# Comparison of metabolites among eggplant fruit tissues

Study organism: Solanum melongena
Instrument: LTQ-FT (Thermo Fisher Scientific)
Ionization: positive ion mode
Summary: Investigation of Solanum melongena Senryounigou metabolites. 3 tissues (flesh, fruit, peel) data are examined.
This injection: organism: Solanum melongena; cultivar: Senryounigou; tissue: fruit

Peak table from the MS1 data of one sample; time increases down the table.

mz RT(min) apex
552.356 0.19 7.7e2
267.236 0.24 9.5e2
380.012 0.33 4.7e2
610.247 0.38 9.7e2
811.330 0.38 8.8e2
1103.789 0.38 6.6e2
1103.619 0.38 5.5e2
810.395 0.42 1.4e3
267.236 0.42 9.9e2
266.228 0.42 7.7e2
1118.772 0.47 2.9e3
235.177 0.47 1.9e3
812.420 0.47 1.1e3
249.201 0.47 7.0e2
309.998 0.47 4.2e2
1120.698 0.51 9.9e2
1147.688 0.51 6.4e2
811.488 0.51 4.9e2
1146.847 0.57 7.5e2
117.589 0.61 5.2e2
266.234 0.66 2.3e3
224.186 0.66 1.5e3
1123.729 0.66 8.2e2
378.016 0.71 2.0e3
1120.785 0.71 6.9e2
379.047 0.71 5.4e2
391.263 0.84 3.8e2
266.233 0.89 2.0e3
376.019 0.89 1.8e3
376.032 0.89 1.3e3
1494.666 0.89 9.4e2
611.288 0.89 8.7e2
405.448 0.89 7.2e2
1140.616 0.93 8.9e2
1124.705 0.98 8.0e2
392.287 0.98 7.9e2
563.833 0.98 5.0e2
540.592 0.98 4.5e2
249.206 1.02 1.4e3
610.269 1.02 5.8e2
266.234 1.13 1.6e3
1119.776 1.13 1.3e3
469.363 1.13 4.9e2
378.016 1.18 1.3e3
267.236 1.22 7.4e2
609.216 1.22 4.7e2
1104.707 1.27 1.1e3
1123.703 1.27 9.9e2
609.320 1.27 6.7e2
1102.828 1.27 6.5e2
551.332 1.27 4.8e2
249.202 1.27 4.7e2
391.285 1.32 2.2e3
376.019 1.32 1.6e3
625.261 1.36 5.1e2
469.339 1.36 4.8e2
810.506 1.36 4.0e2
378.016 1.41 1.7e3
812.421 1.41 8.2e2
1102.538 1.41 7.2e2
1120.648 1.41 5.3e2
379.039 1.46 2.0e3
470.357 1.46 8.4e2
189.015 1.46 4.6e2
198.185 1.50 7.9e2
391.274 1.50 5.2e2
811.877 1.50 4.8e2
266.237 1.55 4.4e2
1148.765 1.61 1.0e3
379.038 1.66 1.8e3
1118.773 1.66 1.6e3
1146.844 1.66 7.2e2
391.292 1.66 6.4e2
266.228 1.66 6.3e2
1147.719 1.66 5.3e2
117.589 1.66 4.5e2
1139.703 1.66 4.0e2
1103.623 1.76 4.7e2
236.186 1.81 7.3e2
324.207 1.86 8.0e2
608.274 1.86 7.6e2
304.648 1.86 4.0e2
224.187 1.86 3.7e2
378.016 1.91 1.3e3
1140.617 1.91 4.1e2
405.197 1.96 7.9e2
1146.665 1.96 5.0e2
625.263 1.96 3.5e2
198.185 2.01 8.1e2
811.396 2.23 6.1e2
379.044 2.23 5.6e2
392.289 2.23 4.3e2
391.277 2.23 3.7e2
391.263 2.23 3.6e2
376.010 2.23 3.1e2
236.188 2.23 2.1e2
470.356 2.28 5.4e2
188.018 2.28 5.2e2
405.207 2.38 3.1e2
249.201 2.38 2.7e2
